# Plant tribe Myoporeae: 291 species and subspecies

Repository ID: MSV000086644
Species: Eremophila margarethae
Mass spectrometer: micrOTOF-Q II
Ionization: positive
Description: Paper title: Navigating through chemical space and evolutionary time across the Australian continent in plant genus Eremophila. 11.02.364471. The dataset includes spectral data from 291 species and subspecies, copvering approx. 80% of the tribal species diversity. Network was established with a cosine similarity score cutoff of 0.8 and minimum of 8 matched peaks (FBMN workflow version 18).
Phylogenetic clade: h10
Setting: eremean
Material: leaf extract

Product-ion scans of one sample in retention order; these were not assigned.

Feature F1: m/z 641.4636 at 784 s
119.088	5
159.117	2
175.115	3
257.226	3
267.212	3
275.240	6
285.221	28
286.225	6
303.232	100
304.236	21
305.236	4
317.250	3
321.243	56
322.247	11

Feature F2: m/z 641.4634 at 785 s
119.086	4
159.117	2
257.225	2
267.210	3
275.235	4
285.222	25
286.226	5
303.233	100
304.236	20
305.245	3
321.243	47
322.245	10

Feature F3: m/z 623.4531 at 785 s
119.086	17
133.102	24
159.117	16
285.219	27
299.241	19
301.216	24
303.233	60
304.232	15
315.234	23
317.247	100
318.251	30
587.446	23
605.455	55
606.461	34

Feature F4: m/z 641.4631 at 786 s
119.088	3
159.118	3
175.110	2
257.229	2
267.211	3
275.236	4
285.223	30
286.227	7
303.232	100
304.235	22
305.243	4
317.246	3
321.243	52
322.245	10

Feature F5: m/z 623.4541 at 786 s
119.087	23
133.101	23
285.219	17
299.234	24
301.216	24
303.231	71
304.234	21
305.244	16
315.235	30
317.247	100
318.252	24
587.453	14
605.458	69
606.463	25

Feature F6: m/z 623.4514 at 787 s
119.086	17
133.102	13
159.114	14
285.222	16
299.235	21
301.216	22
303.233	52
305.251	11
315.233	19
317.247	100
318.251	21
587.445	13
605.456	50
606.456	23

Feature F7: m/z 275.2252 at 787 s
81.071	34
93.070	25
95.087	32
105.073	38
107.084	53
119.086	35
121.065	69
133.104	26
135.080	100
135.115	37
145.104	35
147.117	27
149.133	22
203.180	26

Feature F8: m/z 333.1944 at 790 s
81.073	6
91.056	7
93.069	7
105.071	8
119.093	7
123.116	7
133.105	7
161.130	6
211.149	9
227.121	9
229.123	100
230.129	25
243.140	12
315.198	7

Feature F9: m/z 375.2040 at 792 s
67.053	35
83.049	77
95.049	100
113.100	13
173.133	22
175.147	18
177.131	13
191.147	29
201.125	68
202.127	13
278.210	12
297.184	24
302.192	18
315.197	39

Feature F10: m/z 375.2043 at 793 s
67.055	25
83.049	72
95.050	100
113.096	16
173.097	10
173.130	16
175.146	9
177.129	9
191.142	23
192.157	11
201.128	60
202.137	10
297.189	11
315.194	33

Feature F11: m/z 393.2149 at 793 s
95.050	66
113.097	25
119.086	32
133.102	61
175.149	56
191.142	100
192.145	24
201.131	86
219.139	73
251.162	18
255.159	37
297.168	97
376.255	96
377.283	19

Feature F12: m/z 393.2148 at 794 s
95.051	48
119.086	22
133.100	53
175.148	38
191.143	77
201.128	100
209.157	20
219.136	83
220.139	29
251.164	19
255.162	19
297.172	68
376.258	89
377.266	37

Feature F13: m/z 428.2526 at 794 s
95.049	61
95.086	28
113.098	70
175.147	38
191.145	58
201.129	100
219.138	47
237.149	33
251.162	21
255.167	21
269.190	20
297.175	67
315.197	49
375.216	43

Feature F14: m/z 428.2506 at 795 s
95.050	70
95.087	27
113.097	74
133.100	23
175.147	37
191.142	57
201.127	100
219.139	51
231.138	23
237.152	43
297.172	66
315.196	50
333.209	21
375.218	58

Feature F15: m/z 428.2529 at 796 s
95.050	100
113.098	59
175.149	42
191.147	64
201.128	91
202.132	28
219.138	57
237.151	47
255.161	30
297.172	87
298.187	22
315.193	29
333.205	26
375.219	52

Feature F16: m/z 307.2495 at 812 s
81.070	36
93.071	23
95.087	34
105.071	36
109.102	32
119.086	100
121.103	20
133.102	18
135.118	19
145.105	26
147.120	31
159.118	76
160.121	19
161.133	28

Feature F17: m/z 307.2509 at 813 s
69.070	25
81.071	49
95.087	43
105.070	62
107.087	26
109.103	29
119.085	100
133.101	26
135.117	21
145.102	58
147.117	47
159.118	97
161.134	46
173.131	19

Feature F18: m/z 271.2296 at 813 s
81.067	7
105.071	8
107.081	4
109.100	5
117.071	4
119.086	13
129.072	6
131.086	22
145.103	56
146.113	6
159.118	100
160.122	17
173.131	17
185.129	6

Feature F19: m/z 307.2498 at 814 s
69.070	26
81.070	44
95.085	48
105.070	62
107.087	20
109.103	24
119.087	70
133.101	27
145.102	35
147.118	24
149.132	16
159.117	100
161.133	32
173.134	18

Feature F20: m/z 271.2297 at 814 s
91.052	3
105.073	5
109.106	3
115.060	3
119.088	6
131.086	22
145.102	42
146.106	5
157.103	3
159.116	100
160.120	10
161.126	4
173.133	16
187.153	4

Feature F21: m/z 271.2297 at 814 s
69.071	3
71.085	6
91.048	3
95.085	4
105.071	13
119.084	11
130.077	3
131.086	23
144.093	5
145.102	59
146.107	8
159.119	100
160.122	16
173.133	18

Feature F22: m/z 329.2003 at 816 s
105.072	13
191.112	14
213.126	64
214.134	15
239.147	22
245.118	29
268.070	57
269.090	15
269.182	26
296.074	100
297.085	22
297.176	15
314.076	57
315.086	14

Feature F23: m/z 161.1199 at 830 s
67.058	9
77.039	8
79.054	28
81.069	24
82.072	7
91.054	32
93.072	15
105.071	100
106.073	15
117.070	15
119.087	33
129.071	10
131.087	11
133.097	9

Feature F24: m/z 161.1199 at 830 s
77.038	24
79.056	18
81.071	39
91.054	36
92.057	8
93.072	22
105.072	100
106.076	9
117.069	22
119.087	40
120.090	9
129.077	7
131.087	11
133.100	12

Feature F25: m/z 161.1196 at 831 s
67.053	9
77.040	11
79.055	27
81.070	29
91.055	37
93.070	29
105.070	100
106.078	13
117.072	27
119.088	29
120.095	10
131.087	18
132.093	9
133.102	9

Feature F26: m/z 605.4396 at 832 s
119.089	5
159.118	24
161.133	100
162.138	20
181.121	13
187.142	5
209.153	8
233.199	5
285.223	16
301.217	11
303.231	91
304.238	18
305.249	4
353.171	6

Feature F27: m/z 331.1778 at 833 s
81.070	6
107.084	6
161.090	5
161.136	8
171.080	6
188.101	7
215.126	5
217.124	5
233.117	7
243.138	6
245.117	100
246.121	17
258.179	6
286.212	19

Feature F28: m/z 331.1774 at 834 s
71.052	5
97.065	6
159.120	6
188.105	4
189.090	7
199.109	5
205.123	4
229.121	5
233.125	8
243.103	4
243.137	6
245.116	100
246.121	16
286.220	9

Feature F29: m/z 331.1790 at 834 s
93.067	5
159.089	5
159.120	5
171.077	4
173.094	7
217.122	9
225.137	4
227.103	7
231.104	4
233.121	7
245.119	100
246.125	16
247.126	5
303.196	4

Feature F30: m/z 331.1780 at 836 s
71.050	3
81.071	4
93.071	5
95.085	4
109.102	4
113.096	3
119.087	3
159.113	3
189.095	4
199.110	3
217.126	8
227.112	5
245.118	100
246.123	18

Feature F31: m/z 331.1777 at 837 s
71.049	5
93.071	5
95.085	5
121.101	4
161.094	5
189.093	5
207.107	4
217.126	7
227.106	6
233.119	6
243.102	5
245.118	100
246.122	23
313.175	5

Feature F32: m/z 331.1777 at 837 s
81.071	6
93.072	5
95.088	5
113.096	4
189.090	5
199.110	4
215.107	4
217.121	6
227.107	5
233.118	5
243.137	5
245.118	100
246.121	18
313.179	4

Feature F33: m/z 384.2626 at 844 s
81.072	24
105.069	17
119.088	50
133.104	18
135.118	26
159.117	49
161.134	20
215.180	30
243.179	32
271.210	52
272.211	15
299.204	18
303.230	100
304.235	30

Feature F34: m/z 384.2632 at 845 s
81.071	26
105.074	21
119.085	52
121.100	21
133.101	17
135.118	18
159.116	41
215.178	19
243.178	38
253.196	17
271.205	52
299.200	35
303.232	100
304.237	25

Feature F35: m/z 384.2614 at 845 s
81.068	16
105.071	25
119.087	40
135.117	21
145.100	12
159.117	39
161.130	16
215.177	13
243.175	37
271.206	44
289.221	11
299.197	19
303.233	100
304.239	17

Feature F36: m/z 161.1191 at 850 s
77.038	10
79.053	31
81.071	12
91.055	47
93.069	17
103.056	7
105.044	7
105.071	100
106.072	7
117.071	37
119.086	38
131.084	24
132.090	9
133.103	13

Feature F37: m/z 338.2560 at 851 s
81.070	18
95.086	15
105.069	16
107.087	11
109.101	19
119.087	21
121.101	19
123.117	10
133.104	9
147.118	23
159.117	13
161.133	100
162.134	24
303.236	21

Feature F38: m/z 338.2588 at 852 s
81.070	22
95.086	14
105.070	29
107.087	15
109.102	11
119.087	32
121.101	20
133.103	10
147.119	11
159.117	10
161.133	100
162.137	15
187.150	9
303.229	24

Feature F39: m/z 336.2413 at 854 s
81.070	46
93.071	25
95.086	59
105.070	39
107.085	44
109.102	35
119.085	38
121.102	82
147.117	31
149.132	37
159.119	31
161.133	100
189.164	59
301.223	26

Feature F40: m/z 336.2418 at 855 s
81.070	47
93.071	44
95.085	52
105.071	39
107.087	46
109.101	38
119.086	43
121.102	92
133.102	36
147.120	47
161.132	100
189.164	76
283.205	47
301.217	51

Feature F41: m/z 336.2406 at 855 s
81.071	66
93.072	38
95.086	55
107.087	39
109.101	33
119.086	42
121.102	100
123.118	36
137.060	31
147.118	40
161.132	82
189.165	76
203.180	30
283.208	30

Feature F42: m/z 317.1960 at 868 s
93.074	11
95.086	14
105.070	20
107.085	14
119.085	75
120.088	13
121.101	22
123.085	12
131.087	14
135.079	17
145.100	15
149.097	100
159.117	24
161.134	30

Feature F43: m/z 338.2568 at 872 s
81.070	51
95.085	59
105.071	27
107.084	35
109.101	41
119.085	29
121.102	100
123.117	26
135.117	28
147.119	28
161.134	48
189.164	38
229.195	48
303.235	46

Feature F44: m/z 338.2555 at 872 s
81.070	36
93.071	23
95.086	36
105.072	23
107.088	32
109.101	28
119.086	29
121.102	100
123.118	24
147.119	29
161.134	44
189.166	34
229.197	39
303.232	38

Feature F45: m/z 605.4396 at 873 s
121.102	40
161.132	11
173.131	19
209.133	19
229.197	12
265.197	28
283.207	36
284.206	15
289.217	27
301.215	31
303.232	100
304.233	25
305.247	11
587.455	13

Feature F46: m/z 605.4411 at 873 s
109.101	12
121.101	38
149.134	12
163.147	11
173.132	15
209.134	12
265.194	20
283.206	34
289.215	11
301.216	22
303.232	100
304.238	22
305.244	12
587.449	15

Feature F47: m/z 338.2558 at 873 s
81.070	38
95.086	24
105.069	17
107.086	27
109.102	22
119.085	17
121.102	100
123.117	19
147.118	21
149.132	20
161.133	40
189.164	38
229.196	26
303.232	45

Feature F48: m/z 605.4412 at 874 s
121.102	35
149.134	14
163.149	11
173.133	18
209.134	11
265.197	15
283.205	25
285.221	11
289.215	10
301.216	27
303.232	100
304.236	25
305.245	13
587.442	11

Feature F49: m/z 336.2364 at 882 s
81.070	44
95.086	48
107.084	27
109.101	37
119.083	34
121.101	100
123.114	29
133.101	28
147.116	40
149.134	45
161.133	54
189.165	43
229.195	35
303.232	32

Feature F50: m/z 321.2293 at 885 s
81.071	50
95.085	59
97.101	33
105.071	69
107.086	52
109.101	49
119.086	100
121.102	53
133.102	53
135.082	41
147.116	35
149.132	40
159.117	47
161.131	44

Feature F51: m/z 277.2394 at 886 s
79.053	29
81.071	63
93.071	75
95.087	76
105.071	29
107.086	89
109.102	68
119.084	29
121.102	100
133.106	26
135.119	31
147.119	37
149.132	66
163.149	47

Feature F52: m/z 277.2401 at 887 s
79.055	23
81.070	57
93.071	76
95.087	75
105.070	28
107.086	75
109.102	51
121.102	100
123.116	23
135.116	27
147.117	29
149.134	47
161.133	21
163.150	30

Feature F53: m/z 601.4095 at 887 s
81.071	23
105.070	29
119.086	49
145.101	22
147.117	22
157.099	27
159.118	29
161.136	18
163.149	18
245.154	18
255.212	100
256.215	40
283.207	37
301.214	66

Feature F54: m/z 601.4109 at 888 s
81.072	16
105.070	14
107.087	14
119.086	35
121.103	13
145.105	17
159.120	18
161.132	13
199.149	18
255.211	100
256.216	17
283.202	26
301.216	63
302.214	13

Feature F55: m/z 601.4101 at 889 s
81.070	20
105.073	16
119.087	43
121.101	17
149.135	14
157.101	16
159.118	24
199.150	18
245.154	13
255.213	100
256.217	20
283.208	30
301.215	60
302.217	18

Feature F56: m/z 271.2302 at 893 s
81.071	93
91.054	40
93.070	88
95.087	100
105.071	56
107.086	76
109.102	67
119.085	42
121.101	54
135.114	57
149.133	43
161.132	46
175.149	38
187.150	38

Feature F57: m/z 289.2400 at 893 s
67.053	29
81.070	95
93.072	53
95.086	100
105.071	29
107.086	79
109.102	61
119.086	32
121.102	39
123.117	56
133.102	34
135.119	32
147.118	39
149.131	29

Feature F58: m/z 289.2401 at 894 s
81.070	84
83.085	28
93.070	56
95.086	100
107.087	43
109.102	51
119.086	27
121.101	47
123.117	63
135.117	33
147.118	27
159.118	27
161.128	27
215.179	24

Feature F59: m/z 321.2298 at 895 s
81.071	72
93.070	62
95.086	100
105.070	59
107.086	63
109.102	64
119.086	51
121.099	48
133.102	55
135.080	57
135.118	50
147.118	51
161.132	57
257.227	48

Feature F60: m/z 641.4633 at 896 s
133.101	5
153.133	3
161.132	3
189.163	8
207.140	3
257.231	5
275.236	7
285.219	17
286.224	5
301.213	3
303.233	100
304.232	19
321.242	34
322.245	6
